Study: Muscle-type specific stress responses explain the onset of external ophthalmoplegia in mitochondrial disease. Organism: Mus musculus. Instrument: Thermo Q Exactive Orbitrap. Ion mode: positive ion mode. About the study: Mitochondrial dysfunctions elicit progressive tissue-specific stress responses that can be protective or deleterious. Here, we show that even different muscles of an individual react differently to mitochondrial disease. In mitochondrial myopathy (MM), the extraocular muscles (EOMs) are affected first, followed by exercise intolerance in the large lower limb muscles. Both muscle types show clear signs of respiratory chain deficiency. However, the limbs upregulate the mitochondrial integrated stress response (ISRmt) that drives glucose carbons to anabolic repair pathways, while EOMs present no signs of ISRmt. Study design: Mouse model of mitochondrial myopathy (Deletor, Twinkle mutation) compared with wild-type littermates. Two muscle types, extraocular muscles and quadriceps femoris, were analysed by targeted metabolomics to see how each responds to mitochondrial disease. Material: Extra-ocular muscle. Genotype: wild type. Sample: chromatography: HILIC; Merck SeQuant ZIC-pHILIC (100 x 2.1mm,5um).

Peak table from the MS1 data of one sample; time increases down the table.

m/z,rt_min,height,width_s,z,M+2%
606.814,13.34,2.1e5,7,-,-
230.964,13.34,1.2e5,8,-,-
205.155,13.36,4.2e5,16,-,-
128.965,13.36,2.1e5,20,-,-
244.906,13.36,1.7e5,12,-,-
354.867,13.38,4.1e5,10,-,-
522.831,13.38,3.3e5,8,-,-
752.801,13.38,2.1e5,22,-,-
166.916,13.38,2.0e5,9,-,-
205.947,13.38,1.7e5,10,-,-
206.909,13.38,1.7e5,7,-,-
482.812,13.38,1.6e5,7,-,-
394.860,13.38,1.3e5,9,-,-
73.065,13.38,1.2e5,36,-,-
257.136,13.38,1.2e5,14,-,-
204.913,13.40,2.8e6,10,-,-
59.061,13.40,2.5e6,9,1,-
270.885,13.40,2.5e6,10,-,-
310.877,13.40,2.2e6,10,-,-
142.939,13.40,2.1e6,10,-,-
376.849,13.40,1.1e6,9,-,-
438.847,13.40,4.7e5,10,-,-
260.197,13.40,4.5e5,15,-,-
416.840,13.40,3.4e5,9,-,-
544.814,13.40,2.7e5,9,-,-
248.903,13.40,2.1e5,12,-,-
262.913,13.40,1.7e5,13,-,-
95.060,13.40,1.3e5,10,-,-
128.949,13.42,2.0e6,16,-,-
119.090,13.42,1.1e6,271,-,-
183.965,13.42,4.6e5,10,-,-
166.086,13.42,2.4e5,90,-,-
203.956,13.42,2.3e5,41,-,-
272.880,13.42,1.9e5,12,-,-
364.944,13.42,1.6e5,16,-,-
74.098,13.42,1.5e5,10,-,-
358.881,13.42,1.3e5,21,-,-
168.953,13.44,3.5e5,15,-,-
375.224,13.44,1.8e5,8,-,-
84.064,13.44,1.8e5,28,-,-
156.138,13.44,1.2e5,21,-,-
320.955,13.46,4.4e5,13,-,-
128.915,13.46,3.0e5,15,-,-
299.994,13.46,2.1e5,19,-,-
594.909,13.46,1.8e5,12,-,-
298.960,13.46,1.8e5,13,-,-
374.857,13.46,1.7e5,12,-,-
448.926,13.46,1.6e5,13,-,-
154.969,13.46,1.2e5,13,-,-
236.998,13.48,1.3e6,20,-,-
258.980,13.48,9.9e5,20,-,-
215.016,13.48,3.6e5,17,-,-
386.926,13.48,3.3e5,12,-,-
338.952,13.48,1.6e5,12,-,-
278.012,13.48,1.6e5,14,-,-
297.056,13.48,1.4e5,12,-,-
227.126,13.48,1.3e5,17,-,-
280.962,13.50,6.7e5,17,-,-
522.841,13.50,1.8e5,14,-,-
228.196,13.50,1.6e5,50,-,-
308.885,13.50,1.5e5,30,-,-
226.930,13.50,1.4e5,17,-,-
59.061,13.52,2.4e6,3,-,-
82.053,13.52,6.7e5,108,-,-
510.927,13.52,1.6e5,14,-,-
296.936,13.52,1.5e5,35,-,-
478.877,13.52,1.4e5,28,-,-
128.933,13.52,1.4e5,9,-,-
83.060,13.54,2.6e6,9,-,-
69.045,13.54,4.0e5,175,-,-
118.091,13.54,1.5e5,12,-,-
122.006,13.54,1.4e5,42,-,-
464.081,13.54,1.3e5,10,-,-
398.872,13.54,1.2e5,26,-,-
78.956,13.56,1.3e6,8,-,-
128.913,13.56,2.4e5,16,-,-
137.984,13.57,2.3e5,56,-,-
120.972,13.57,1.7e5,30,-,-
202.922,13.59,4.8e5,33,-,-
268.893,13.59,4.5e5,26,-,-
186.944,13.59,4.3e5,27,-,-
168.954,13.59,4.3e5,16,-,-
162.929,13.59,3.9e5,33,-,-
462.820,13.59,2.8e5,27,-,-
234.930,13.59,2.8e5,9,-,-
292.908,13.59,2.5e5,36,-,-
226.936,13.59,2.2e5,23,-,-
164.092,13.59,2.1e5,17,-,-
438.859,13.59,1.9e5,14,-,-
168.936,13.59,1.9e5,17,-,-
274.927,13.59,1.8e5,9,-,-
156.985,13.59,1.6e5,6,-,-
218.212,13.59,1.5e5,17,-,-
212.212,13.59,1.5e5,30,-,-
158.165,13.59,1.4e5,12,-,-
76.076,13.59,1.3e5,34,-,-
136.950,13.59,1.2e5,16,-,-
59.061,13.61,2.5e6,14,-,-
245.949,13.61,1.3e5,17,-,-
62.984,13.65,1.2e5,16,-,-
